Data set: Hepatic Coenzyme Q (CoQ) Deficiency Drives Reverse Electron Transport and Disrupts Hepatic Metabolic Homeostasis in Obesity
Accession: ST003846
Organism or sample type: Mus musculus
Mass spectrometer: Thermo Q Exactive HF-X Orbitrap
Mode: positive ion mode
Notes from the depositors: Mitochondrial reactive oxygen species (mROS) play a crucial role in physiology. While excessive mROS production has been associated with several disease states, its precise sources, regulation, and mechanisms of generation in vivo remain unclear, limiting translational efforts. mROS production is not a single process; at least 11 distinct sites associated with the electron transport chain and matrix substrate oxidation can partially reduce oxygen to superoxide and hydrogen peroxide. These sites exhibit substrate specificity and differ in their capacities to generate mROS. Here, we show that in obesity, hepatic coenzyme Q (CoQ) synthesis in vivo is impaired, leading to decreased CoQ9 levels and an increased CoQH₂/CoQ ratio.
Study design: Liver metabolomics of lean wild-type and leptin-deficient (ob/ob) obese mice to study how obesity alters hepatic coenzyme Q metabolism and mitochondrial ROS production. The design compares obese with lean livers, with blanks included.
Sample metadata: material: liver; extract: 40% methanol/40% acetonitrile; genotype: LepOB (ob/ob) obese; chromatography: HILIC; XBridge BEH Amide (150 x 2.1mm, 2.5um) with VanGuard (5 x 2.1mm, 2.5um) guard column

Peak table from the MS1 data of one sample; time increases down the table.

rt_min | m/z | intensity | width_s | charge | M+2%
4.26 | 542.174 | 5.6e4 | 6 | - | -
4.26 | 204.058 | 5.4e4 | 9 | - | -
4.26 | 358.368 | 4.2e4 | 33 | - | -
4.26 | 300.126 | 3.2e4 | 16 | - | -
4.26 | 168.063 | 3.1e4 | 6 | - | -
4.26 | 85.029 | 2.5e4 | 6 | - | -
4.26 | 374.858 | 2.3e4 | 15 | - | -
4.26 | 159.065 | 2.2e4 | 7 | - | -
4.26 | 351.099 | 1.8e4 | 13 | - | -
4.26 | 134.118 | 1.8e4 | 17 | - | -
4.26 | 261.110 | 1.7e4 | 10 | - | -
4.26 | 157.084 | 1.6e4 | 21 | - | -
4.26 | 180.102 | 1.5e4 | 43 | - | -
4.26 | 296.918 | 1.4e4 | 28 | - | -
4.26 | 219.136 | 1.4e4 | 6 | - | -
4.26 | 229.050 | 1.4e4 | 10 | - | -
4.28 | 228.098 | 1.2e5 | 6 | - | -
4.28 | 168.946 | 1.1e5 | 27 | - | -
4.28 | 244.079 | 9.7e4 | 10 | - | -
4.28 | 152.071 | 8.5e4 | 13 | - | -
4.28 | 274.910 | 8.3e4 | 14 | - | -
4.28 | 313.143 | 8.0e4 | 172 | - | -
4.28 | 240.056 | 7.7e4 | 54 | - | -
4.28 | 212.103 | 6.9e4 | 7 | - | -
4.28 | 192.102 | 6.2e4 | 14 | - | -
4.28 | 301.141 | 5.9e4 | 97 | 1 | -
4.28 | 393.297 | 5.9e4 | 21 | 1 | -
4.28 | 335.125 | 5.7e4 | 17 | 1 | -
4.28 | 413.266 | 5.0e4 | 18 | - | -
4.28 | 191.154 | 4.3e4 | 171 | - | -
4.28 | 194.079 | 3.7e4 | 14 | - | -
4.28 | 318.900 | 3.3e4 | 13 | - | -
4.28 | 214.032 | 3.3e4 | 8 | - | -
4.28 | 340.882 | 3.3e4 | 9 | - | -
4.28 | 330.137 | 3.1e4 | 18 | - | -
4.28 | 163.123 | 2.8e4 | 18 | - | -
4.28 | 130.967 | 2.6e4 | 12 | - | -
4.28 | 293.102 | 2.4e4 | 7 | - | -
4.28 | 128.071 | 2.3e4 | 10 | - | -
4.28 | 372.319 | 2.3e4 | 179 | - | -
4.28 | 144.063 | 2.3e4 | 10 | - | -
4.28 | 156.033 | 2.3e4 | 6 | - | -
4.28 | 136.073 | 2.1e4 | 53 | - | -
4.28 | 345.002 | 2.1e4 | 46 | - | -
4.28 | 164.991 | 2.0e4 | 47 | - | -
4.28 | 381.298 | 2.0e4 | 7 | - | -
4.28 | 705.583 | 2.0e4 | 14 | - | -
4.28 | 206.118 | 1.9e4 | 42 | - | -
4.28 | 316.188 | 1.8e4 | 15 | - | -
4.28 | 250.892 | 1.6e4 | 38 | - | -
4.28 | 402.882 | 1.6e4 | 10 | - | -
4.28 | 106.087 | 1.5e4 | 28 | - | -
4.28 | 211.181 | 1.5e4 | 29 | - | -
4.28 | 231.066 | 1.4e4 | 6 | - | -
4.31 | 241.079 | 1.4e5 | 7 | - | -
4.31 | 177.139 | 1.1e5 | 101 | - | -
4.31 | 107.071 | 6.8e4 | 29 | - | -
4.31 | 169.058 | 5.3e4 | 6 | - | -
4.31 | 165.139 | 4.8e4 | 68 | - | -
4.31 | 123.092 | 3.2e4 | 23 | - | -
4.31 | 147.077 | 2.8e4 | 6 | - | -
4.31 | 205.170 | 2.5e4 | 44 | - | -
4.31 | 142.123 | 2.4e4 | 74 | - | -
4.31 | 197.165 | 2.3e4 | 22 | - | -
4.31 | 371.163 | 1.9e4 | 8 | - | -
4.31 | 83.086 | 1.6e4 | 79 | - | -
4.33 | 112.087 | 1.8e5 | 6 | - | -
4.33 | 212.149 | 1.5e5 | 31 | 1 | -
4.33 | 209.978 | 1.1e5 | 4 | - | -
4.33 | 104.071 | 8.9e4 | 10 | - | -
4.33 | 265.116 | 7.7e4 | 11 | 1 | -
4.33 | 222.112 | 6.8e4 | 13 | - | -
4.33 | 189.073 | 3.6e4 | 8 | - | -
4.33 | 289.071 | 3.2e4 | 10 | - | -
4.33 | 242.054 | 3.1e4 | 59 | - | -
4.33 | 188.092 | 2.7e4 | 6 | - | -
4.33 | 172.097 | 2.7e4 | 13 | - | -
4.33 | 136.062 | 2.6e4 | 11 | - | -
4.33 | 111.056 | 2.5e4 | 8 | - | -
4.33 | 257.099 | 2.1e4 | 11 | - | -
4.33 | 315.087 | 2.0e4 | 7 | - | -
4.33 | 261.076 | 2.0e4 | 7 | - | -
4.33 | 243.134 | 1.8e4 | 8 | - | -
4.33 | 134.097 | 1.8e4 | 82 | - | -
4.33 | 276.196 | 1.6e4 | 9 | - | -
4.33 | 287.092 | 1.6e4 | 8 | - | -
4.33 | 196.154 | 1.5e4 | 12 | - | -
4.33 | 138.055 | 1.4e4 | 8 | - | -
4.33 | 360.147 | 1.4e4 | 8 | - | -
4.33 | 165.102 | 1.4e4 | 12 | - | -
4.35 | 359.124 | 1.4e5 | 8 | 1 | -
4.35 | 172.061 | 1.1e5 | 13 | - | -
4.35 | 189.031 | 6.3e4 | 7 | - | -
4.35 | 288.087 | 5.7e4 | 10 | - | -
4.35 | 244.014 | 5.5e4 | 7 | - | -
4.35 | 386.124 | 5.3e4 | 7 | - | -
4.35 | 240.109 | 4.9e4 | 7 | - | -
4.35 | 95.061 | 4.9e4 | 5 | - | -
4.35 | 158.154 | 4.8e4 | 58 | - | -
4.35 | 430.162 | 4.5e4 | 5 | - | -
4.35 | 246.012 | 3.0e4 | 5 | - | -
4.35 | 281.048 | 2.9e4 | 7 | - | -
4.35 | 155.070 | 2.5e4 | 18 | - | -
4.35 | 125.995 | 2.3e4 | 5 | - | -
4.35 | 231.084 | 2.3e4 | 7 | - | -
4.35 | 295.098 | 1.8e4 | 14 | - | -
4.35 | 196.181 | 1.8e4 | 30 | - | -
4.35 | 314.147 | 1.8e4 | 68 | - | -
4.35 | 184.145 | 1.8e4 | 8 | - | -
4.35 | 263.056 | 1.7e4 | 7 | - | -
4.35 | 133.076 | 1.7e4 | 15 | - | -
4.35 | 229.034 | 1.6e4 | 51 | - | -
4.35 | 140.107 | 1.5e4 | 28 | - | -
4.35 | 113.060 | 1.5e4 | 127 | - | -
4.35 | 236.176 | 1.4e4 | 11 | - | -
4.35 | 239.216 | 1.3e4 | 37 | - | -
4.38 | 198.087 | 1.6e5 | 6 | - | -
4.38 | 167.049 | 1.5e5 | 10 | - | -
4.38 | 130.050 | 1.3e5 | 15 | - | -
4.38 | 274.941 | 1.3e5 | 54 | - | -
4.38 | 147.092 | 1.1e5 | 266 | - | -
4.38 | 391.284 | 8.4e4 | 239 | - | -
4.38 | 227.043 | 4.5e4 | 5 | - | -
4.38 | 817.042 | 2.9e4 | 4 | - | -
4.38 | 166.108 | 2.8e4 | 7 | - | -
4.38 | 302.206 | 2.7e4 | 31 | - | -
4.38 | 122.097 | 2.3e4 | 113 | - | -
4.38 | 143.118 | 2.2e4 | 12 | - | -
4.38 | 344.114 | 1.6e4 | 7 | - | -
4.38 | 318.978 | 1.5e4 | 36 | - | -
4.38 | 337.142 | 1.5e4 | 12 | - | -
4.40 | 157.080 | 4.1e4 | 5 | - | -
4.40 | 343.004 | 2.8e4 | 24 | - | -
4.40 | 152.107 | 1.3e4 | 12 | - | -
4.42 | 648.063 | 1.0e5 | 11 | 1 | -
4.42 | 126.074 | 4.7e4 | 14 | - | -
4.42 | 585.555 | 3.8e4 | 10 | - | -
4.42 | 84.045 | 2.9e4 | 14 | - | -
4.42 | 586.553 | 2.4e4 | 5 | - | -
4.42 | 196.145 | 2.0e4 | 41 | - | -
4.42 | 179.126 | 1.8e4 | 46 | - | -
4.42 | 178.036 | 1.5e4 | 145 | - | -
4.42 | 157.134 | 1.5e4 | 101 | - | -
4.42 | 133.080 | 1.4e4 | 49 | - | -
4.44 | 773.078 | 1.7e5 | 10 | 1 | 23
4.44 | 118.110 | 1.4e5 | 5 | - | -
4.44 | 626.081 | 1.4e5 | 9 | - | -
4.44 | 795.060 | 5.9e4 | 14 | - | -
4.44 | 503.062 | 4.6e4 | 7 | - | -
4.44 | 252.036 | 3.2e4 | 7 | - | -
4.44 | 378.047 | 3.0e4 | 9 | - | -
4.44 | 80.965 | 2.4e4 | 11 | - | -
4.44 | 126.039 | 2.3e4 | 17 | - | -
4.44 | 898.092 | 2.2e4 | 6 | - | -
4.44 | 125.674 | 2.1e4 | 6 | - | -
4.44 | 876.109 | 2.0e4 | 6 | - | -
4.44 | 607.537 | 1.9e4 | 11 | - | -
4.44 | 80.050 | 1.5e4 | 37 | - | -
4.44 | 700.627 | 1.5e4 | 54 | - | -
4.44 | 101.108 | 1.4e4 | 12 | - | -
4.44 | 232.170 | 1.4e4 | 52 | - | -
4.44 | 275.014 | 1.4e4 | 10 | - | -
4.46 | 126.048 | 1.6e5 | 9 | - | -
4.46 | 118.064 | 1.4e5 | 7 | - | -
4.46 | 282.120 | 1.0e5 | 9 | - | -
4.46 | 125.971 | 5.8e4 | 9 | - | -
4.46 | 127.028 | 4.9e4 | 14 | - | -
4.46 | 751.095 | 3.7e4 | 9 | - | -
4.46 | 270.010 | 2.4e4 | 6 | - | -
4.46 | 507.146 | 2.3e4 | 5 | - | -
4.46 | 395.025 | 2.2e4 | 9 | - | -
4.46 | 628.076 | 2.1e4 | 7 | - | -
4.46 | 145.044 | 1.8e4 | 10 | - | -
4.46 | 150.008 | 1.7e4 | 9 | - | -
4.46 | 388.342 | 1.5e4 | 51 | - | -
4.48 | 118.062 | 9.4e4 | 6 | 1 | -
4.48 | 118.040 | 8.9e4 | 6 | - | -
4.48 | 257.117 | 5.3e4 | 10 | - | -
4.48 | 118.066 | 4.6e4 | 9 | - | -
4.48 | 400.898 | 4.4e4 | 11 | - | -
4.48 | 126.000 | 3.0e4 | 10 | - | -
4.48 | 118.405 | 2.9e4 | 10 | - | -
4.48 | 117.769 | 2.7e4 | 15 | - | -
4.48 | 118.404 | 2.5e4 | 14 | - | -
4.48 | 328.148 | 2.0e4 | 10 | - | -
4.48 | 117.771 | 2.0e4 | 9 | - | -
4.48 | 328.233 | 2.0e4 | 12 | - | -
4.48 | 534.039 | 1.9e4 | 18 | - | -
4.48 | 797.055 | 1.7e4 | 14 | - | -
4.48 | 125.672 | 1.7e4 | 9 | - | -
4.48 | 230.070 | 1.4e4 | 16 | - | -
4.50 | 399.199 | 8.8e4 | 7 | 1 | -
4.50 | 111.092 | 5.7e4 | 242 | - | -
4.50 | 313.963 | 3.9e4 | 11 | - | -
4.50 | 149.003 | 2.3e4 | 9 | - | -
4.50 | 390.016 | 2.1e4 | 5 | - | -
4.50 | 166.086 | 2.1e4 | 20 | - | -
4.50 | 732.552 | 2.0e4 | 12 | - | -
4.50 | 198.019 | 1.7e4 | 7 | - | -
4.50 | 149.002 | 1.6e4 | 21 | - | -
